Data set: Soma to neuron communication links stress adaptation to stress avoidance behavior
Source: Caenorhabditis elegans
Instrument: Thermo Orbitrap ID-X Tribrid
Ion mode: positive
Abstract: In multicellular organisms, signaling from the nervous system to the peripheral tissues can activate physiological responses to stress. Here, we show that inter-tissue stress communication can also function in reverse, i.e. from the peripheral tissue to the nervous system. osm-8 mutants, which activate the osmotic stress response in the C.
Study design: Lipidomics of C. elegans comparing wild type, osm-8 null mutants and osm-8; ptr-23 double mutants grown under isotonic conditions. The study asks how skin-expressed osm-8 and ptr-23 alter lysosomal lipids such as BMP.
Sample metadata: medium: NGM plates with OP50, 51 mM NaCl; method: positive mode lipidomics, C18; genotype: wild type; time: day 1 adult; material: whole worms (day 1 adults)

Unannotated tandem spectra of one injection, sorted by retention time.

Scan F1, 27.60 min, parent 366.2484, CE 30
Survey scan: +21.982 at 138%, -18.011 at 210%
<data>
<peak mz="123.043" intensity="1.00"/>
<peak mz="235.894" intensity="0.87"/>
<peak mz="239.946" intensity="0.93"/>
<peak mz="256.878" intensity="0.92"/>
<peak mz="299.788" intensity="0.89"/>
</data>

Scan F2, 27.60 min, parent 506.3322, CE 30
<data>
<peak mz="59.060" intensity="0.49"/>
<peak mz="88.112" intensity="1.00"/>
<peak mz="99.044" intensity="0.50"/>
<peak mz="295.769" intensity="0.34"/>
<peak mz="378.094" intensity="0.38"/>
</data>

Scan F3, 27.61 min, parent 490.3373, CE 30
<data>
<peak mz="88.112" intensity="1.00"/>
<peak mz="97.065" intensity="0.39"/>
<peak mz="113.059" intensity="0.28"/>
<peak mz="132.031" intensity="0.29"/>
<peak mz="173.029" intensity="0.31"/>
<peak mz="346.394" intensity="0.30"/>
</data>

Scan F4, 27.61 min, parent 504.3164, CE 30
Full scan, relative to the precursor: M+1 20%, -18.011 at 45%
<data>
<peak mz="59.060" intensity="0.45"/>
<peak mz="88.112" intensity="1.00"/>
<peak mz="102.127" intensity="0.32"/>
<peak mz="123.080" intensity="0.31"/>
<peak mz="137.095" intensity="0.33"/>
<peak mz="140.878" intensity="0.31"/>
<peak mz="164.861" intensity="0.25"/>
<peak mz="185.196" intensity="0.26"/>
</data>

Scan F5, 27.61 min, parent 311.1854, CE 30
<data>
<peak mz="55.000" intensity="0.98"/>
<peak mz="112.106" intensity="0.86"/>
<peak mz="231.907" intensity="1.00"/>
</data>

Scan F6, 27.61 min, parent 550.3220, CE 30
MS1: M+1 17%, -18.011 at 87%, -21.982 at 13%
<data>
<peak mz="96.244" intensity="0.82"/>
<peak mz="397.586" intensity="1.00"/>
</data>

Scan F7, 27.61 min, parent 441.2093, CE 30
<data>
<peak mz="59.681" intensity="0.86"/>
<peak mz="101.767" intensity="0.89"/>
<peak mz="151.596" intensity="0.88"/>
<peak mz="177.307" intensity="0.97"/>
<peak mz="210.447" intensity="1.00"/>
<peak mz="230.215" intensity="0.81"/>
</data>

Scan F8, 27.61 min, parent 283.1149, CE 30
<data>
<peak mz="80.075" intensity="0.41"/>
<peak mz="104.992" intensity="1.00"/>
<peak mz="132.124" intensity="0.43"/>
<peak mz="155.107" intensity="0.43"/>
<peak mz="209.081" intensity="0.40"/>
<peak mz="283.114" intensity="0.52"/>
</data>

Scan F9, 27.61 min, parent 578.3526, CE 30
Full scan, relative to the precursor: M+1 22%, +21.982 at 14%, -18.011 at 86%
<data>
<peak mz="97.065" intensity="0.87"/>
<peak mz="113.060" intensity="1.00"/>
<peak mz="189.863" intensity="0.88"/>
<peak mz="257.140" intensity="0.90"/>
<peak mz="389.981" intensity="0.85"/>
</data>

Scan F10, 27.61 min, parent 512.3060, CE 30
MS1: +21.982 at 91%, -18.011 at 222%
<data>
<peak mz="56.229" intensity="0.91"/>
<peak mz="80.129" intensity="0.79"/>
<peak mz="91.375" intensity="1.00"/>
<peak mz="114.863" intensity="0.78"/>
<peak mz="141.914" intensity="0.88"/>
<peak mz="158.998" intensity="0.88"/>
</data>

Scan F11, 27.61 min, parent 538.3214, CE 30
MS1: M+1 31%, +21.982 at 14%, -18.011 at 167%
<data>
<peak mz="62.942" intensity="0.71"/>
<peak mz="92.953" intensity="0.72"/>
<peak mz="123.079" intensity="1.00"/>
<peak mz="187.989" intensity="0.72"/>
<peak mz="265.239" intensity="0.79"/>
<peak mz="334.292" intensity="0.67"/>
<peak mz="459.975" intensity="0.75"/>
</data>

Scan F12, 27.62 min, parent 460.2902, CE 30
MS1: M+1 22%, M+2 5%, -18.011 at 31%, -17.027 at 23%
<data>
<peak mz="59.060" intensity="0.48"/>
<peak mz="88.112" intensity="1.00"/>
<peak mz="119.086" intensity="0.62"/>
<peak mz="283.224" intensity="0.45"/>
<peak mz="445.309" intensity="0.45"/>
</data>

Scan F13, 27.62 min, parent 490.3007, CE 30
<data>
<peak mz="88.112" intensity="1.00"/>
<peak mz="111.370" intensity="0.32"/>
<peak mz="123.847" intensity="0.30"/>
<peak mz="163.542" intensity="0.33"/>
</data>

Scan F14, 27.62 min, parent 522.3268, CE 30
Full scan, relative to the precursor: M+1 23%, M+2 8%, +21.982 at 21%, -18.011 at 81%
<data>
<peak mz="88.112" intensity="1.00"/>
<peak mz="97.064" intensity="0.86"/>
<peak mz="113.059" intensity="0.78"/>
<peak mz="299.057" intensity="0.78"/>
<peak mz="301.936" intensity="0.70"/>
<peak mz="364.661" intensity="0.64"/>
<peak mz="375.345" intensity="0.72"/>
<peak mz="419.505" intensity="0.63"/>
<peak mz="440.400" intensity="0.82"/>
<peak mz="459.788" intensity="0.65"/>
</data>

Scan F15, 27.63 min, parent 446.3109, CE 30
<data>
<peak mz="51.308" intensity="0.24"/>
<peak mz="88.112" intensity="1.00"/>
<peak mz="123.080" intensity="0.25"/>
<peak mz="153.916" intensity="0.28"/>
</data>

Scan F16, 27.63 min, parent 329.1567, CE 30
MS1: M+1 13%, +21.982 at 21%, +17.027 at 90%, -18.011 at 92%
<data>
<peak mz="79.432" intensity="0.80"/>
<peak mz="88.677" intensity="0.80"/>
<peak mz="113.059" intensity="0.84"/>
<peak mz="136.741" intensity="1.00"/>
<peak mz="178.953" intensity="0.82"/>
<peak mz="226.941" intensity="0.89"/>
</data>

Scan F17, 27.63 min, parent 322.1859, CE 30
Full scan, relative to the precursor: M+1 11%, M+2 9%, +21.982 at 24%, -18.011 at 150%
<data>
<peak mz="56.102" intensity="0.83"/>
<peak mz="56.106" intensity="0.82"/>
<peak mz="61.423" intensity="0.95"/>
<peak mz="86.078" intensity="0.94"/>
<peak mz="95.900" intensity="0.84"/>
<peak mz="105.597" intensity="0.90"/>
<peak mz="113.060" intensity="1.00"/>
<peak mz="178.432" intensity="0.79"/>
<peak mz="232.372" intensity="0.74"/>
</data>

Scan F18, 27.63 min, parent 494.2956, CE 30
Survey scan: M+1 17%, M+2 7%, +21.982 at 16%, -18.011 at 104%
<data>
<peak mz="61.052" intensity="1.00"/>
<peak mz="123.049" intensity="0.89"/>
<peak mz="156.804" intensity="0.91"/>
<peak mz="402.283" intensity="0.88"/>
<peak mz="461.508" intensity="0.88"/>
</data>

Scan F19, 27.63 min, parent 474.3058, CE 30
<data>
<peak mz="77.181" intensity="0.36"/>
<peak mz="88.112" intensity="1.00"/>
<peak mz="143.238" intensity="0.38"/>
<peak mz="190.249" intensity="0.40"/>
<peak mz="437.306" intensity="0.40"/>
</data>

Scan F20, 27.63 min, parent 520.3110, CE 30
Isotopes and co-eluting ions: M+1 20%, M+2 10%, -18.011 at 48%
<data>
<peak mz="55.400" intensity="0.94"/>
<peak mz="69.858" intensity="0.91"/>
<peak mz="74.994" intensity="0.86"/>
<peak mz="79.493" intensity="0.90"/>
<peak mz="107.248" intensity="1.00"/>
<peak mz="201.991" intensity="0.87"/>
<peak mz="370.121" intensity="0.99"/>
</data>

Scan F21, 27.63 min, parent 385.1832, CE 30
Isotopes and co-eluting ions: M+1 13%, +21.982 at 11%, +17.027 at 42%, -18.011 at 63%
<data>
<peak mz="88.112" intensity="1.00"/>
<peak mz="109.064" intensity="0.90"/>
<peak mz="123.041" intensity="0.80"/>
<peak mz="144.051" intensity="0.72"/>
<peak mz="170.865" intensity="0.76"/>
</data>

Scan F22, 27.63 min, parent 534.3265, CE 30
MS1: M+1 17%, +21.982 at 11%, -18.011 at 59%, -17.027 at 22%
<data>
<peak mz="109.862" intensity="1.00"/>
<peak mz="136.949" intensity="0.77"/>
<peak mz="140.072" intensity="0.76"/>
<peak mz="170.989" intensity="0.92"/>
<peak mz="207.131" intensity="0.77"/>
</data>

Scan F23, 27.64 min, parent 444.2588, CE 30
<data>
<peak mz="88.112" intensity="1.00"/>
<peak mz="102.128" intensity="0.57"/>
<peak mz="138.865" intensity="0.57"/>
<peak mz="145.037" intensity="0.52"/>
<peak mz="254.855" intensity="0.57"/>
</data>

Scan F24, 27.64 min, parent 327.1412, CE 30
<data>
<peak mz="84.088" intensity="0.93"/>
<peak mz="123.080" intensity="1.00"/>
<peak mz="125.011" intensity="0.81"/>
<peak mz="129.902" intensity="0.88"/>
</data>

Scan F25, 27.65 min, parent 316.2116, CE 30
<data>
<peak mz="89.031" intensity="0.67"/>
<peak mz="89.049" intensity="0.74"/>
<peak mz="95.926" intensity="0.66"/>
<peak mz="109.893" intensity="0.82"/>
<peak mz="111.044" intensity="1.00"/>
<peak mz="120.930" intensity="0.89"/>
<peak mz="152.974" intensity="0.70"/>
<peak mz="292.329" intensity="0.77"/>
<peak mz="316.215" intensity="0.79"/>
</data>

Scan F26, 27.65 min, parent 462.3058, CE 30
<data>
<peak mz="88.112" intensity="1.00"/>
<peak mz="97.064" intensity="0.44"/>
<peak mz="99.044" intensity="0.31"/>
<peak mz="99.877" intensity="0.37"/>
<peak mz="102.128" intensity="0.50"/>
</data>

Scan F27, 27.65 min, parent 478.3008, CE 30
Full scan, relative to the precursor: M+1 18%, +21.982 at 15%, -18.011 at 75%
<data>
<peak mz="59.060" intensity="0.94"/>
<peak mz="97.064" intensity="0.75"/>
<peak mz="99.044" intensity="1.00"/>
<peak mz="161.121" intensity="0.72"/>
<peak mz="246.967" intensity="0.70"/>
<peak mz="282.739" intensity="0.65"/>
<peak mz="431.291" intensity="0.92"/>
</data>

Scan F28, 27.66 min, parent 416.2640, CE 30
<data>
<peak mz="80.046" intensity="0.59"/>
<peak mz="88.112" intensity="1.00"/>
<peak mz="97.064" intensity="0.81"/>
<peak mz="111.010" intensity="0.55"/>
<peak mz="123.081" intensity="0.57"/>
<peak mz="147.830" intensity="0.51"/>
<peak mz="296.838" intensity="0.48"/>
<peak mz="308.868" intensity="0.54"/>
</data>

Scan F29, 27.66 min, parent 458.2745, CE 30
<data>
<peak mz="66.085" intensity="0.44"/>
<peak mz="88.112" intensity="1.00"/>
<peak mz="104.992" intensity="0.69"/>
<peak mz="211.848" intensity="0.51"/>
</data>

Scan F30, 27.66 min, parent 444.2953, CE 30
<data>
<peak mz="56.744" intensity="0.38"/>
<peak mz="58.424" intensity="0.35"/>
<peak mz="64.567" intensity="0.35"/>
<peak mz="67.290" intensity="0.42"/>
<peak mz="88.112" intensity="1.00"/>
<peak mz="92.482" intensity="0.45"/>
<peak mz="126.793" intensity="0.41"/>
<peak mz="199.708" intensity="0.39"/>
<peak mz="248.430" intensity="0.37"/>
<peak mz="305.794" intensity="0.43"/>
</data>
